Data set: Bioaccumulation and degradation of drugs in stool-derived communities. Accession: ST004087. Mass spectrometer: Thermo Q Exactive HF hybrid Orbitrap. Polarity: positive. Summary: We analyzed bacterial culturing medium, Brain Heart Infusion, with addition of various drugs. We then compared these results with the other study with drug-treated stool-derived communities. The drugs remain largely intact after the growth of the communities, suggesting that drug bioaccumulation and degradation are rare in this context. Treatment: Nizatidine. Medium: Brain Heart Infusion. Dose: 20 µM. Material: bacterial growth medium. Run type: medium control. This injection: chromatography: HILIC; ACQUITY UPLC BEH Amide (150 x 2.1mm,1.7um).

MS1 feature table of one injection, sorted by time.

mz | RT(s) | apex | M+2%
460.181 | 66 | 6.1e5 | -
648.328 | 66 | 4.0e5 | -
438.199 | 67 | 2.3e6 | -
526.106 | 67 | 7.5e5 | -
492.118 | 67 | 7.3e5 | -
509.134 | 67 | 6.0e5 | -
196.080 | 67 | 2.3e6 | -
214.108 | 67 | 7.7e5 | -
212.094 | 67 | 6.1e5 | -
198.088 | 67 | 5.7e5 | -
198.124 | 67 | 3.6e6 | -
234.085 | 67 | 3.6e6 | -
324.064 | 67 | 1.2e6 | -
213.100 | 67 | 7.8e5 | -
494.134 | 67 | 5.5e5 | -
218.154 | 67 | 3.9e5 | -
171.085 | 68 | 1.9e6 | -
279.083 | 68 | 4.6e5 | -
264.075 | 68 | 3.7e5 | -
250.059 | 68 | 3.7e5 | -
123.092 | 68 | 3.6e6 | -
105.066 | 68 | 8.0e5 | -
365.091 | 68 | 4.9e5 | -
173.108 | 68 | 3.5e5 | -
158.081 | 69 | 4.8e6 | -
247.111 | 69 | 3.1e6 | -
248.101 | 69 | 1.9e6 | -
193.059 | 69 | 1.2e6 | -
176.092 | 69 | 1.1e6 | -
129.066 | 69 | 9.9e5 | -
253.118 | 69 | 9.8e5 | -
84.045 | 69 | 8.4e5 | -
281.108 | 69 | 3.8e5 | -
166.098 | 69 | 3.1e6 | -
247.092 | 69 | 2.5e6 | -
153.066 | 69 | 2.4e6 | -
152.071 | 69 | 1.6e6 | -
423.199 | 69 | 8.8e5 | -
181.080 | 69 | 8.8e5 | -
116.107 | 69 | 8.5e5 | -
251.176 | 69 | 8.5e5 | -
258.134 | 69 | 7.1e5 | -
404.155 | 69 | 6.4e5 | -
202.123 | 69 | 6.3e5 | -
72.045 | 69 | 5.1e5 | -
61.274 | 69 | 4.5e5 | -
235.088 | 69 | 3.8e5 | -
215.118 | 69 | 1.9e6 | -
233.113 | 69 | 9.4e5 | -
182.101 | 69 | 8.2e5 | -
271.177 | 69 | 7.5e5 | -
136.043 | 69 | 6.8e5 | -
190.098 | 69 | 4.4e5 | -
281.186 | 69 | 4.4e5 | -
445.181 | 69 | 4.0e5 | -
362.174 | 69 | 3.5e5 | -
100.040 | 70 | 1.5e6 | -
128.107 | 70 | 9.7e5 | -
213.087 | 70 | 8.6e5 | -
289.155 | 70 | 3.6e5 | -
307.049 | 70 | 1.0e6 | -
477.118 | 70 | 8.1e5 | -
117.066 | 70 | 4.7e5 | -
509.212 | 70 | 3.9e5 | -
167.101 | 71 | 3.6e5 | -
267.078 | 71 | 3.6e6 | 4
312.028 | 71 | 1.2e6 | -
487.231 | 71 | 4.4e5 | -
156.113 | 71 | 1.2e6 | -
248.113 | 71 | 6.7e5 | -
61.273 | 71 | 6.5e5 | -
247.100 | 71 | 4.7e5 | -
303.149 | 71 | 4.4e5 | -
314.090 | 72 | 1.0e6 | -
283.052 | 72 | 9.6e5 | -
250.116 | 72 | 9.3e5 | -
260.106 | 72 | 1.4e6 | -
282.120 | 73 | 4.5e6 | -
293.113 | 73 | 2.4e6 | -
227.085 | 73 | 3.5e5 | -
111.092 | 73 | 4.3e6 | -
231.080 | 73 | 6.9e5 | -
177.139 | 73 | 6.5e5 | -
278.187 | 73 | 4.3e5 | -
95.061 | 73 | 3.6e5 | -
298.117 | 73 | 4.4e6 | -
263.124 | 73 | 1.5e6 | -
206.056 | 73 | 6.8e5 | -
295.111 | 73 | 6.3e5 | -
573.244 | 74 | 4.6e5 | -
273.192 | 74 | 4.0e5 | -
182.093 | 74 | 3.6e5 | -
139.123 | 74 | 1.3e6 | -
214.134 | 74 | 8.2e5 | -
311.074 | 75 | 7.6e5 | -
222.088 | 75 | 7.2e5 | -
376.059 | 75 | 5.3e5 | -
301.130 | 75 | 4.4e6 | -
321.192 | 75 | 1.3e6 | -
299.120 | 75 | 6.5e5 | -
